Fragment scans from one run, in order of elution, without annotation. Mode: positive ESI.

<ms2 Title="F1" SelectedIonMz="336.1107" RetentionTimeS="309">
<mz>336.109 130.975 161.076 95.056 147.093 308.076 93.042 109.074 161.108 97.036</mz>
<height>1000 134 97 91 89 88 79 74 67 57</height>
</ms2>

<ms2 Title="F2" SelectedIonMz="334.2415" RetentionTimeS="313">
<mz>109.075 308.083 130.975 91.026 151.090 119.062 105.045 81.037</mz>
<height>1000 897 758 691 558 527 479 448</height>
</ms2>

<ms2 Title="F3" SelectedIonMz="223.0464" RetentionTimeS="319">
<mz>208.993 190.981 207.014 91.028 192.979 209.991</mz>
<height>1000 803 459 125 109 92</height>
</ms2>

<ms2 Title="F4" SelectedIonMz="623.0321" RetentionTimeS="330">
<mz>540.004 623.031 477.985 558.014 393.964 475.990 455.982 415.965 413.971 331.944</mz>
<height>1000 906 363 318 259 247 203 150 140 133</height>
</ms2>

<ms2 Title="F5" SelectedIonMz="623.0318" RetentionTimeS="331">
<mz>540.004 623.032 477.985 558.015 393.963 475.989 455.983 413.971 415.965 331.944</mz>
<height>1000 955 399 330 229 222 217 159 157 134</height>
</ms2>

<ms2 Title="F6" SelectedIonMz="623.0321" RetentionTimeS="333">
<mz>540.004 623.032 477.986 558.015 393.963 475.990 455.983 413.971 415.967 331.944</mz>
<height>1000 889 348 308 236 233 204 155 150 119</height>
</ms2>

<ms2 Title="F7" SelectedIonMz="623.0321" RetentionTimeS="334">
<mz>540.004 623.032 477.985 558.015 475.990 393.963 455.984 413.971 415.966 331.944</mz>
<height>1000 938 434 327 264 249 214 159 155 134</height>
</ms2>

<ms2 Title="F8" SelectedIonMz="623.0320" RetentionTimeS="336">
<mz>540.004 623.031 477.985 558.015 475.989 393.963 455.983 413.971 415.967 331.943</mz>
<height>1000 935 394 343 263 252 223 179 149 146</height>
</ms2>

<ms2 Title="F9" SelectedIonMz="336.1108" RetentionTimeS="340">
<mz>336.110 308.081</mz>
<height>1000 126</height>
</ms2>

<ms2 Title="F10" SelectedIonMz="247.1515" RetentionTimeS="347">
<mz>124.060 148.063 120.055 154.052 70.031 165.089 189.091 98.031 206.123</mz>
<height>1000 347 344 103 84 67 54 53 53</height>
</ms2>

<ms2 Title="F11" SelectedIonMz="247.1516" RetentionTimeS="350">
<mz>124.061 148.063 154.049 120.054 107.032 165.094 98.031 153.040 103.027 189.090</mz>
<height>1000 323 152 151 122 104 86 52 46 46</height>
</ms2>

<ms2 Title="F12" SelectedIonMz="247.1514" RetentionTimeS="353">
<mz>124.061 148.063 154.051 120.055 98.030 107.031 189.095 165.095 70.032 181.077</mz>
<height>1000 276 222 150 117 73 51 50 47 45</height>
</ms2>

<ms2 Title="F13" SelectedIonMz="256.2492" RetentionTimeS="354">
<mz>256.250 88.047 116.080 102.062 74.026 172.152</mz>
<height>1000 133 112 109 45 35</height>
</ms2>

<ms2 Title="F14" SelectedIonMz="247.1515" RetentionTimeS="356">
<mz>124.061 148.064 120.054 154.051 107.034 103.027 165.092 98.030 172.089 70.032</mz>
<height>1000 383 298 185 104 73 62 57 57 54</height>
</ms2>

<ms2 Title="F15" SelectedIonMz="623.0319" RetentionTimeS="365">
<mz>540.003 623.032 477.985 558.015 393.963 475.990 455.982 413.971 415.967 331.944</mz>
<height>1000 867 363 298 255 208 200 154 143 133</height>
</ms2>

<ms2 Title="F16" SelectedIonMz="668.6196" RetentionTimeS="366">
<mz>311.284 283.252 284.257 668.621 312.289 519.265 285.255 240.954 265.131 363.173</mz>
<height>1000 845 212 210 141 74 52 51 50 49</height>
</ms2>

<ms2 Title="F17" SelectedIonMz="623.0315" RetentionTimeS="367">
<mz>540.003 623.032 477.985 558.016 475.989 393.962 455.983 413.970 415.966 331.944</mz>
<height>1000 873 398 302 277 256 216 150 150 135</height>
</ms2>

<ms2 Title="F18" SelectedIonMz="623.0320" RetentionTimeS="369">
<mz>540.004 623.031 477.985 558.013 393.963 475.991 455.982 413.970 415.966 331.944</mz>
<height>1000 993 367 330 236 213 208 159 126 112</height>
</ms2>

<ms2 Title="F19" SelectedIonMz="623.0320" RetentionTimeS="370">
<mz>540.003 623.031 477.985 558.014 393.963 475.989 455.982 415.965 331.944 413.971</mz>
<height>1000 924 393 327 241 231 180 134 131 126</height>
</ms2>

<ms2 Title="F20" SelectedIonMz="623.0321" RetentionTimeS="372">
<mz>540.004 623.031 477.986 558.015 393.963 475.990 455.982 415.967 413.971 331.944</mz>
<height>1000 894 375 300 231 222 183 141 130 117</height>
</ms2>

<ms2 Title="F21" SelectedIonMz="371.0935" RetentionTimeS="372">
<mz>284.997 266.985 268.965 73.014 299.049 285.998 281.042 91.028 283.024 286.998</mz>
<height>1000 413 357 256 249 206 146 122 106 97</height>
</ms2>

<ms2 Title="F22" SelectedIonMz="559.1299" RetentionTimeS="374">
<mz>559.130 301.201</mz>
<height>1000 67</height>
</ms2>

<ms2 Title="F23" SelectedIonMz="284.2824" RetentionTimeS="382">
<mz>284.284 102.063 109.073 88.046 152.032 116.081 111.056</mz>
<height>1000 109 77 76 58 48 42</height>
</ms2>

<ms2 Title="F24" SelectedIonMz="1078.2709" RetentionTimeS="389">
<mz>1078.272 355.062 356.061</mz>
<height>1000 109 56</height>
</ms2>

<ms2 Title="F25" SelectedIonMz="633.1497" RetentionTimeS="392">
<mz>633.150 357.068 184.870 214.949 128.928 225.026 631.485</mz>
<height>1000 20 19 17 12 12 11</height>
</ms2>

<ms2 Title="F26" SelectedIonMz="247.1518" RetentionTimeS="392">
<mz>124.061 148.063 165.093 107.032 154.052 125.063 184.867</mz>
<height>1000 247 112 111 56 33 24</height>
</ms2>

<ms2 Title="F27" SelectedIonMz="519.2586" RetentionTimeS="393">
<mz>519.259 517.374 184.868 252.862 517.339</mz>
<height>1000 41 36 34 30</height>
</ms2>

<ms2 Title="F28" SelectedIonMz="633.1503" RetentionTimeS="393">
<mz>633.150 357.058 301.047 355.059 223.047 356.059 284.996 361.015 225.041 184.871</mz>
<height>1000 19 13 12 9 7 7 7 7 6</height>
</ms2>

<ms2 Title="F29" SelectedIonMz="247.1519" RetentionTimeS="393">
<mz>124.061 148.064 165.091 107.032 125.064 83.028 120.055 189.096 98.029</mz>
<height>1000 241 100 88 86 73 38 26 25</height>
</ms2>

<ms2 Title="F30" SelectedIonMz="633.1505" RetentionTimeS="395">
<mz>633.149 329.235 357.055 299.047 355.064 356.058 284.997 223.046 301.047 358.058</mz>
<height>1000 40 19 14 13 13 12 11 10 9</height>
</ms2>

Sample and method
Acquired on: impact HD
Study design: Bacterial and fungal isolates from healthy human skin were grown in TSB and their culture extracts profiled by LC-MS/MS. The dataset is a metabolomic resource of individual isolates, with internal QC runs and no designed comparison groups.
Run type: pooled QC
Data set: Human Skin Microbiome Isolates
Tags: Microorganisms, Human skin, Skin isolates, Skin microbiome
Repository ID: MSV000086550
